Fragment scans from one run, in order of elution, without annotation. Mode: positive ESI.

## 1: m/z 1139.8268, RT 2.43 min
[m/z 1139.8180 intensidad 100, m/z 546.3525 intensidad 50, m/z 547.3549 intensidad 30, m/z 1058.7225 intensidad 8, m/z 524.3806 intensidad 5, m/z 487.2828 intensidad 5, m/z 1121.7421 intensidad 4, m/z 488.2801 intensidad 3, m/z 1054.7290 intensidad 2, m/z 1058.7821 intensidad 1]

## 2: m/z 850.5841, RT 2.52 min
[m/z 850.5822 intensidad 100, m/z 546.3514 intensidad 36, m/z 487.2776 intensidad 10, m/z 656.4290 intensidad 8, m/z 465.2330 intensidad 8, m/z 791.4364 intensidad 7, m/z 747.4841 intensidad 6, m/z 568.3380 intensidad 4, m/z 667.4561 intensidad 4, m/z 809.5261 intensidad 2]

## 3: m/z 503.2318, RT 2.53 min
[m/z 377.0905 intensidad 100, m/z 503.2290 intensidad 71, m/z 321.0250 intensidad 52, m/z 433.1589 intensidad 31, m/z 147.0187 intensidad 15, m/z 254.9827 intensidad 14, m/z 442.9883 intensidad 9, m/z 175.0145 intensidad 3]

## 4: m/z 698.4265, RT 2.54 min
[m/z 639.3587 intensidad 100, m/z 515.3711 intensidad 91, m/z 638.3126 intensidad 60, m/z 582.2509 intensidad 56, m/z 504.3048 intensidad 40, m/z 638.3336 intensidad 38, m/z 195.0377 intensidad 21, m/z 428.0210 intensidad 18, m/z 526.1894 intensidad 15, m/z 657.2585 intensidad 15]

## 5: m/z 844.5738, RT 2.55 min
[m/z 844.5739 intensidad 100, m/z 650.4758 intensidad 4, m/z 104.1068 intensidad 4, m/z 184.0723 intensidad 4, m/z 562.3078 intensidad 3, m/z 785.4581 intensidad 2, m/z 650.4325 intensidad 2, m/z 784.5036 intensidad 2, m/z 748.3364 intensidad 2, m/z 784.3989 intensidad 1]

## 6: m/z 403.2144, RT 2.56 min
[m/z 321.2096 intensidad 100, m/z 403.2111 intensidad 27, m/z 339.2239 intensidad 13, m/z 209.0764 intensidad 3]

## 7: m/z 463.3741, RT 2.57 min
[m/z 403.2151 intensidad 100, m/z 463.3782 intensidad 68, m/z 445.3353 intensidad 16, m/z 427.3573 intensidad 5, m/z 321.2078 intensidad 4, m/z 321.2425 intensidad 2]

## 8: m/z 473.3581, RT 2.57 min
[m/z 473.3598 intensidad 100, m/z 195.0362 intensidad 42, m/z 279.0991 intensidad 25, m/z 116.9711 intensidad 13, m/z 237.0818 intensidad 10, m/z 293.2297 intensidad 5, m/z 237.0952 intensidad 2]

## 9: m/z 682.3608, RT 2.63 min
[m/z 682.3630 intensidad 100, m/z 637.3044 intensidad 23, m/z 581.2451 intensidad 12, m/z 525.1783 intensidad 3, m/z 337.0239 intensidad 1, m/z 393.0884 intensidad 1, m/z 659.2776 intensidad 1, m/z 469.1162 intensidad 1]

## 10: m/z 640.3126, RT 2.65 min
[m/z 640.3146 intensidad 100, m/z 584.2514 intensidad 44, m/z 583.2535 intensidad 16, m/z 527.1858 intensidad 7, m/z 528.1870 intensidad 6, m/z 339.0312 intensidad 5, m/z 471.1207 intensidad 4, m/z 395.0937 intensidad 3, m/z 338.0303 intensidad 3, m/z 472.1298 intensidad 3]

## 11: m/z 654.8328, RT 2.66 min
[m/z 637.3058 intensidad 100, m/z 581.2433 intensidad 53, m/z 638.3101 intensidad 23, m/z 525.1802 intensidad 15, m/z 582.2453 intensidad 8, m/z 337.0239 intensidad 6, m/z 393.0870 intensidad 4, m/z 469.1161 intensidad 3]

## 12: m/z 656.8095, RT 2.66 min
[m/z 639.3112 intensidad 100, m/z 637.3066 intensidad 62, m/z 583.2505 intensidad 36, m/z 581.2429 intensidad 30, m/z 525.1818 intensidad 12, m/z 582.2444 intensidad 10, m/z 527.1883 intensidad 9, m/z 656.8122 intensidad 8, m/z 654.3310 intensidad 8, m/z 393.0858 intensidad 5]

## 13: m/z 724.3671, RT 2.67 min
[m/z 88.0783 intensidad 100, m/z 637.3160 intensidad 52, m/z 722.0536 intensidad 44]

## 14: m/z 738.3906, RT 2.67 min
[m/z 738.3909 intensidad 100, m/z 637.3069 intensidad 51, m/z 581.2385 intensidad 19, m/z 735.2743 intensidad 9, m/z 102.0919 intensidad 7, m/z 525.1799 intensidad 4, m/z 525.1996 intensidad 3, m/z 659.2986 intensidad 3, m/z 102.1306 intensidad 2, m/z 101.0716 intensidad 2]

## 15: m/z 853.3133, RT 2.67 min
[m/z 853.3187 intensidad 100, m/z 659.2854 intensidad 70, m/z 217.0180 intensidad 34]

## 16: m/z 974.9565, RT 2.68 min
[m/z 637.3021 intensidad 100, m/z 659.2869 intensidad 80, m/z 974.9556 intensidad 71, m/z 581.2415 intensidad 15, m/z 654.3283 intensidad 13, m/z 966.4337 intensidad 6, m/z 638.3156 intensidad 5, m/z 639.3064 intensidad 5, m/z 640.3115 intensidad 4, m/z 525.1835 intensidad 3]

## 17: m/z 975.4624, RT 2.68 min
[m/z 637.3054 intensidad 100, m/z 975.4589 intensidad 97, m/z 659.2875 intensidad 70, m/z 638.3066 intensidad 45, m/z 660.2916 intensidad 33, m/z 581.2441 intensidad 17, m/z 654.3265 intensidad 12, m/z 655.3353 intensidad 8, m/z 582.2512 intensidad 7, m/z 966.9398 intensidad 4]

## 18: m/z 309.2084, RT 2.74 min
[m/z 309.2117 intensidad 100, m/z 267.1411 intensidad 10, m/z 227.0625 intensidad 2]

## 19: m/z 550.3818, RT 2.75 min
[m/z 550.3889 intensidad 100, m/z 184.0730 intensidad 35, m/z 509.2143 intensidad 24, m/z 509.2436 intensidad 10, m/z 532.3719 intensidad 7, m/z 532.3866 intensidad 6, m/z 490.2561 intensidad 6, m/z 104.1093 intensidad 4, m/z 509.2331 intensidad 4, m/z 532.4387 intensidad 2]

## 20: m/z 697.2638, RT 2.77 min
[m/z 637.3018 intensidad 100, m/z 427.0152 intensidad 91, m/z 697.2709 intensidad 76, m/z 581.2431 intensidad 46, m/z 445.0217 intensidad 17, m/z 324.9082 intensidad 17, m/z 525.1857 intensidad 11, m/z 232.9819 intensidad 10, m/z 469.1146 intensidad 3, m/z 195.0376 intensidad 3]

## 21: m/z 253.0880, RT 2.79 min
[m/z 195.0362 intensidad 100, m/z 116.9691 intensidad 75, m/z 59.0644 intensidad 39, m/z 134.9785 intensidad 7, m/z 253.0897 intensidad 6, m/z 88.9376 intensidad 4, m/z 114.9540 intensidad 3, m/z 152.9888 intensidad 2]

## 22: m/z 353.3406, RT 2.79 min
[m/z 293.0072 intensidad 100, m/z 232.9830 intensidad 67, m/z 353.3363 intensidad 21, m/z 195.0323 intensidad 15, m/z 293.2287 intensidad 14, m/z 146.8732 intensidad 13, m/z 148.8885 intensidad 12, m/z 146.8809 intensidad 10, m/z 69.0709 intensidad 9, m/z 116.9654 intensidad 9]

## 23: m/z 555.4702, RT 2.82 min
[m/z 555.4764 intensidad 100, m/z 59.0635 intensidad 42, m/z 519.4568 intensidad 28, m/z 537.4208 intensidad 13, m/z 361.1566 intensidad 11, m/z 451.2051 intensidad 8, m/z 195.0372 intensidad 3]

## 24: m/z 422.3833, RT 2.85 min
[m/z 319.2816 intensidad 100, m/z 405.3578 intensidad 34, m/z 151.0976 intensidad 27, m/z 321.2151 intensidad 20, m/z 89.0627 intensidad 12, m/z 422.3836 intensidad 11, m/z 404.3551 intensidad 8, m/z 133.0859 intensidad 2]

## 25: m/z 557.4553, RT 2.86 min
[m/z 557.4525 intensidad 100, m/z 447.3388 intensidad 21, m/z 135.1229 intensidad 9, m/z 95.0941 intensidad 5]

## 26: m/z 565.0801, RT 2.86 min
[m/z 371.0529 intensidad 100, m/z 195.0349 intensidad 35, m/z 329.0078 intensidad 18, m/z 565.0817 intensidad 9, m/z 310.9941 intensidad 6, m/z 353.0404 intensidad 4, m/z 116.9676 intensidad 3, m/z 369.8882 intensidad 3, m/z 159.0168 intensidad 2]

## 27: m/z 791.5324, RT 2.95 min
[m/z 195.0358 intensidad 100, m/z 791.5325 intensidad 58, m/z 597.4497 intensidad 35, m/z 116.9674 intensidad 6, m/z 731.3537 intensidad 5, m/z 455.1288 intensidad 3, m/z 152.9909 intensidad 3, m/z 773.5387 intensidad 3, m/z 731.3923 intensidad 2]

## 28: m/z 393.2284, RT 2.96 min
[m/z 149.0226 intensidad 100, m/z 393.2239 intensidad 22, m/z 195.0377 intensidad 16, m/z 374.9640 intensidad 7, m/z 167.0309 intensidad 5, m/z 116.9690 intensidad 4]

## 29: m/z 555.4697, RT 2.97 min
[m/z 372.1038 intensidad 100, m/z 555.4727 intensidad 75, m/z 356.0690 intensidad 68, m/z 355.0735 intensidad 67, m/z 371.1034 intensidad 42, m/z 223.0678 intensidad 37, m/z 224.0633 intensidad 28, m/z 281.0573 intensidad 27, m/z 282.0623 intensidad 18, m/z 356.0926 intensidad 10]

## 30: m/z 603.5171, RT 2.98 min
[m/z 603.5153 intensidad 100, m/z 323.2768 intensidad 38, m/z 435.1600 intensidad 6, m/z 305.2737 intensidad 4, m/z 601.6149 intensidad 3, m/z 543.3995 intensidad 3, m/z 59.0639 intensidad 2]

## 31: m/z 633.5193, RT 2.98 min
[m/z 353.1986 intensidad 100, m/z 633.5237 intensidad 100, m/z 59.0642 intensidad 21, m/z 491.2071 intensidad 14]

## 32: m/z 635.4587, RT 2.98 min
[m/z 635.4594 intensidad 100, m/z 355.2135 intensidad 25, m/z 373.2279 intensidad 4, m/z 633.4119 intensidad 2, m/z 353.1944 intensidad 2, m/z 633.4279 intensidad 1, m/z 337.2005 intensidad 1]

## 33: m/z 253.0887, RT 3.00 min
[m/z 195.0360 intensidad 100, m/z 116.9685 intensidad 80, m/z 59.0640 intensidad 49, m/z 253.0903 intensidad 13, m/z 134.9770 intensidad 8, m/z 152.9892 intensidad 4, m/z 88.9371 intensidad 3]

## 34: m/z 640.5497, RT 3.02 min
[m/z 640.5521 intensidad 100, m/z 195.0410 intensidad 13, m/z 605.5168 intensidad 12, m/z 359.2067 intensidad 5, m/z 59.0752 intensidad 4]

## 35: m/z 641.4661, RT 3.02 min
[m/z 641.4683 intensidad 100, m/z 361.2320 intensidad 23, m/z 195.0361 intensidad 5, m/z 361.2641 intensidad 4, m/z 639.4300 intensidad 4, m/z 521.2714 intensidad 4, m/z 389.0674 intensidad 1]

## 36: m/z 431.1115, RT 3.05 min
[m/z 237.0859 intensidad 100, m/z 195.0354 intensidad 82, m/z 116.9684 intensidad 27]

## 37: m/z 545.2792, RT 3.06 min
[m/z 435.1724 intensidad 100, m/z 229.0042 intensidad 37, m/z 545.2799 intensidad 25, m/z 183.0399 intensidad 21, m/z 379.1191 intensidad 7, m/z 379.0999 intensidad 4, m/z 165.0275 intensidad 4, m/z 131.0267 intensidad 4, m/z 435.1446 intensidad 3, m/z 159.0238 intensidad 3]

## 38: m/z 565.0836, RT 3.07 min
[m/z 371.0547 intensidad 100, m/z 195.0368 intensidad 33, m/z 329.0058 intensidad 20, m/z 565.0859 intensidad 11, m/z 310.9961 intensidad 8, m/z 353.0414 intensidad 5, m/z 116.9716 intensidad 4, m/z 252.9535 intensidad 2, m/z 268.9474 intensidad 2]

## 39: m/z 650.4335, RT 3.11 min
[m/z 650.4376 intensidad 100, m/z 370.1874 intensidad 30, m/z 184.0715 intensidad 9, m/z 352.1758 intensidad 5, m/z 456.3637 intensidad 5, m/z 632.4235 intensidad 3, m/z 398.3664 intensidad 2, m/z 456.3381 intensidad 1, m/z 86.1012 intensidad 1]

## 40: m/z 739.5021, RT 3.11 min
[m/z 739.5008 intensidad 100, m/z 545.4191 intensidad 11, m/z 679.4308 intensidad 9, m/z 219.1722 intensidad 5, m/z 657.4440 intensidad 3, m/z 679.4069 intensidad 2, m/z 435.1753 intensidad 2, m/z 195.0352 intensidad 2, m/z 303.1648 intensidad 2, m/z 521.3362 intensidad 1]

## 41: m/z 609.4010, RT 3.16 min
[m/z 415.2089 intensidad 100, m/z 609.3999 intensidad 65, m/z 433.3650 intensidad 42, m/z 167.0715 intensidad 10, m/z 303.0889 intensidad 5, m/z 217.0177 intensidad 4, m/z 568.1568 intensidad 4, m/z 393.0396 intensidad 4, m/z 591.4633 intensidad 3, m/z 415.2694 intensidad 3]

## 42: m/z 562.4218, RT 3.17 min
[m/z 217.0175 intensidad 100, m/z 218.0251 intensidad 21, m/z 184.0680 intensidad 9, m/z 368.2763 intensidad 7, m/z 502.2733 intensidad 4, m/z 217.0445 intensidad 4, m/z 104.1058 intensidad 4]

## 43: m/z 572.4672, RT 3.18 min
[m/z 555.4361 intensidad 100, m/z 277.2099 intensidad 94, m/z 572.4708 intensidad 68]

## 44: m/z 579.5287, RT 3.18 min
[m/z 561.4865 intensidad 100, m/z 579.5322 intensidad 64, m/z 543.4761 intensidad 26, m/z 519.2594 intensidad 24, m/z 503.3094 intensidad 17, m/z 185.1183 intensidad 17, m/z 525.4615 intensidad 17, m/z 419.3644 intensidad 11, m/z 403.3567 intensidad 11, m/z 449.3997 intensidad 10]

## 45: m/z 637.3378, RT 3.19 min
[m/z 577.2761 intensidad 100, m/z 503.2372 intensidad 58, m/z 517.2582 intensidad 24, m/z 232.9845 intensidad 22, m/z 581.2436 intensidad 15, m/z 525.1848 intensidad 15, m/z 325.0329 intensidad 9, m/z 337.0263 intensidad 8, m/z 618.9933 intensidad 8, m/z 356.2271 intensidad 7]

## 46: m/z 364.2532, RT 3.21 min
[m/z 323.2250 intensidad 100, m/z 329.2963 intensidad 13, m/z 341.2344 intensidad 12, m/z 347.3101 intensidad 8, m/z 364.2527 intensidad 5, m/z 255.2582 intensidad 3, m/z 347.3389 intensidad 3, m/z 329.3140 intensidad 2]

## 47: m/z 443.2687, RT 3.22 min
[m/z 309.2097 intensidad 100, m/z 443.2675 intensidad 79, m/z 383.2492 intensidad 19, m/z 327.2220 intensidad 13, m/z 323.2290 intensidad 9]

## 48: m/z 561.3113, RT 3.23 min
[m/z 217.0174 intensidad 100, m/z 561.3124 intensidad 27, m/z 501.2805 intensidad 12, m/z 367.2850 intensidad 4, m/z 519.2847 intensidad 3]

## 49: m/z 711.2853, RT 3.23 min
[m/z 427.0104 intensidad 100, m/z 711.2795 intensidad 76, m/z 324.9084 intensidad 13, m/z 445.0207 intensidad 13, m/z 232.9807 intensidad 4, m/z 367.2805 intensidad 3, m/z 366.9564 intensidad 3]

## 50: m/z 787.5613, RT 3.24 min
[m/z 787.5582 intensidad 100, m/z 443.2668 intensidad 84, m/z 727.5372 intensidad 36, m/z 309.2099 intensidad 21, m/z 635.4897 intensidad 9, m/z 653.5059 intensidad 9, m/z 383.2485 intensidad 8, m/z 327.2188 intensidad 3, m/z 401.2544 intensidad 3, m/z 475.2872 intensidad 2]

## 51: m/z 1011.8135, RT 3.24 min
[m/z 1011.8101 intensidad 100, m/z 667.5170 intensidad 94, m/z 727.5385 intensidad 11, m/z 309.2103 intensidad 6, m/z 653.5026 intensidad 4, m/z 635.4923 intensidad 3, m/z 383.2475 intensidad 2]

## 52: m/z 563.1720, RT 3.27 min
[m/z 563.1729 intensidad 100, m/z 117.0112 intensidad 22, m/z 533.1668 intensidad 14, m/z 311.0408 intensidad 2, m/z 533.1368 intensidad 2, m/z 53.0448 intensidad 1, m/z 281.0351 intensidad 1, m/z 481.2122 intensidad 1]

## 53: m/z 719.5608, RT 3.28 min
[m/z 184.0729 intensidad 100, m/z 434.9914 intensidad 77, m/z 719.5596 intensidad 49, m/z 657.4471 intensidad 47, m/z 185.0791 intensidad 25]

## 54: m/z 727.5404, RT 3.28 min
[m/z 667.5155 intensidad 100, m/z 309.2102 intensidad 24, m/z 443.2739 intensidad 17, m/z 441.9872 intensidad 10, m/z 607.4882 intensidad 10, m/z 323.2253 intensidad 9, m/z 442.9904 intensidad 8, m/z 667.4822 intensidad 4, m/z 184.0701 intensidad 3, m/z 727.5310 intensidad 3]

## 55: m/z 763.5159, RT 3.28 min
[m/z 722.4274 intensidad 100, m/z 703.3140 intensidad 99, m/z 705.4600 intensidad 74, m/z 569.3963 intensidad 67, m/z 727.5131 intensidad 50, m/z 569.4249 intensidad 44, m/z 653.4998 intensidad 24, m/z 309.2063 intensidad 16]

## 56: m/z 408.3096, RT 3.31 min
[m/z 221.1777 intensidad 100, m/z 250.1816 intensidad 74, m/z 307.2448 intensidad 53, m/z 214.1569 intensidad 42, m/z 367.2549 intensidad 40, m/z 362.3033 intensidad 28, m/z 195.0347 intensidad 26, m/z 250.1723 intensidad 16, m/z 250.1953 intensidad 16, m/z 81.0198 intensidad 14]

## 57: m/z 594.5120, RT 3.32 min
[m/z 559.4715 intensidad 100, m/z 577.4807 intensidad 42, m/z 541.4750 intensidad 12, m/z 523.4410 intensidad 10, m/z 449.3718 intensidad 7, m/z 594.5069 intensidad 7, m/z 279.2365 intensidad 6, m/z 405.3784 intensidad 6, m/z 594.5167 intensidad 4, m/z 409.3487 intensidad 4]

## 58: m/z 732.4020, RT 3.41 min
[m/z 732.4055 intensidad 100, m/z 673.4042 intensidad 13, m/z 643.4808 intensidad 8, m/z 550.2357 intensidad 7, m/z 672.3979 intensidad 5, m/z 184.0767 intensidad 4]

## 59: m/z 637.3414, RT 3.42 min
[m/z 637.3394 intensidad 100, m/z 581.2778 intensidad 13, m/z 353.1867 intensidad 10, m/z 525.2155 intensidad 5, m/z 165.0312 intensidad 3, m/z 297.1255 intensidad 2, m/z 619.0064 intensidad 1, m/z 241.0601 intensidad 1, m/z 635.3163 intensidad 1, m/z 229.1022 intensidad 1]

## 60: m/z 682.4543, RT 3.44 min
[m/z 682.4553 intensidad 100, m/z 637.3480 intensidad 74, m/z 637.3256 intensidad 43, m/z 59.0655 intensidad 25, m/z 608.2521 intensidad 5, m/z 554.1140 intensidad 3, m/z 191.1052 intensidad 2]

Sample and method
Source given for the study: Homo sapiens/Rattus norvegicus
Method: QTOF positive mode
Study: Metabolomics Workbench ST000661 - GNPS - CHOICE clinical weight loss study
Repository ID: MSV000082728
